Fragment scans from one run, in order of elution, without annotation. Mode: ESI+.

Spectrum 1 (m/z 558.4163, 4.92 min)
<peaks>
89.0605, int 678
102.0753, int 660
117.0917, int 999
168.1069, int 722
221.1078, int 651
227.1285, int 794
233.1708, int 820
243.1939, int 642
269.1219, int 687
349.2495, int 910
355.1714, int 785
371.2246, int 776
541.3849, int 820
558.4144, int 937
</peaks>

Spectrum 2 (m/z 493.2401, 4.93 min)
<peaks>
112.0787, int 206
139.0434, int 212
155.1077, int 334
157.0872, int 250
166.0821, int 218
199.1265, int 283
241.1337, int 209
327.6713, int 222
332.2101, int 231
349.0898, int 241
390.1625, int 222
403.1838, int 206
491.2727, int 250
493.2362, int 999
</peaks>

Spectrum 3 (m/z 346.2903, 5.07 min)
<peaks>
111.1150, int 67
138.0936, int 65
155.1129, int 59
176.9951, int 66
190.1309, int 62
193.0862, int 57
227.2001, int 999
228.2001, int 134
243.1384, int 68
249.2110, int 55
294.2659, int 55
309.2062, int 65
325.1326, int 71
346.2939, int 426
</peaks>

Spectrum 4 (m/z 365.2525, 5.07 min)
<peaks>
91.0613, int 740
106.0860, int 802
107.0891, int 777
123.1195, int 740
173.1262, int 974
178.0944, int 999
205.0242, int 691
249.0321, int 974
251.0943, int 716
271.1611, int 740
275.1628, int 728
277.1449, int 728
317.1247, int 703
346.0624, int 728
</peaks>

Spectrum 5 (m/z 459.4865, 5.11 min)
<peaks>
161.0934, int 129
230.2465, int 999
231.2500, int 210
239.0819, int 69
241.8779, int 87
253.1674, int 74
260.0680, int 91
291.1566, int 81
301.1075, int 70
333.2830, int 70
339.2357, int 85
359.2762, int 72
425.1447, int 90
459.4896, int 220
</peaks>

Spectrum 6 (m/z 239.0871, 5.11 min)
<peaks>
83.0888, int 128
92.9679, int 154
95.0882, int 219
181.1181, int 138
183.1189, int 138
191.0910, int 154
195.1074, int 181
200.1009, int 166
204.8273, int 136
211.2026, int 164
223.1162, int 148
227.0919, int 133
234.0706, int 156
239.0886, int 999
</peaks>

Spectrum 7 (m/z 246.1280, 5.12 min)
<peaks>
95.0824, int 455
139.0456, int 479
149.1353, int 487
155.1432, int 999
161.0280, int 455
161.0684, int 609
171.1376, int 731
172.1379, int 471
174.0687, int 479
199.0590, int 487
207.0585, int 503
227.0559, int 634
229.1719, int 804
241.0408, int 585
</peaks>

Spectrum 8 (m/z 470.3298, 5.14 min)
<peaks>
111.0457, int 687
115.0977, int 687
133.1006, int 769
137.1163, int 651
156.0847, int 660
171.1373, int 797
181.1205, int 586
182.1493, int 632
199.1293, int 586
246.0730, int 660
261.1208, int 696
291.1061, int 660
416.2121, int 596
467.2655, int 999
</peaks>

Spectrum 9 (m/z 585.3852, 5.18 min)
<peaks>
124.0829, int 135
129.0520, int 77
131.0719, int 71
133.0858, int 287
170.9541, int 69
171.1377, int 999
171.1777, int 73
172.1398, int 177
227.1182, int 74
229.1249, int 72
252.1473, int 73
303.2097, int 89
372.1484, int 75
583.3060, int 79
</peaks>

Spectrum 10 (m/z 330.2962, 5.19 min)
<peaks>
111.0436, int 620
128.9865, int 592
149.0569, int 999
171.1361, int 564
195.0272, int 620
243.1785, int 620
262.8649, int 666
265.1744, int 601
265.8449, int 638
269.1775, int 564
300.1774, int 675
312.2875, int 916
318.1732, int 574
322.1891, int 592
</peaks>

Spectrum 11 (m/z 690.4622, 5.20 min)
<peaks>
89.0585, int 155
103.0809, int 82
127.0746, int 90
133.0851, int 166
171.1378, int 999
175.0946, int 86
209.0341, int 96
221.1405, int 93
265.1660, int 128
303.2332, int 96
365.1599, int 84
439.1581, int 86
673.4527, int 101
690.4626, int 886
</peaks>

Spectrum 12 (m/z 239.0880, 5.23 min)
<peaks>
95.0516, int 181
125.0970, int 131
136.0547, int 163
138.1426, int 175
179.0905, int 140
186.1147, int 140
194.1122, int 160
196.0975, int 195
208.1154, int 207
212.9930, int 128
216.0414, int 131
221.1169, int 198
223.1909, int 172
239.0880, int 999
</peaks>

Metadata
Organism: Homo sapiens
Instrument: maXis
Preparation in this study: Moist swabs (50% ethanol) extracted in ethanol-water 1:1; reverse phase C18 LC, positive electrospray on a maXis Impact HD QTOF; amitriptyline as internal standard.
Material: skin swab, ring finger
Clinical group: healthy
Extract: ethanol-water (1:1)
Method: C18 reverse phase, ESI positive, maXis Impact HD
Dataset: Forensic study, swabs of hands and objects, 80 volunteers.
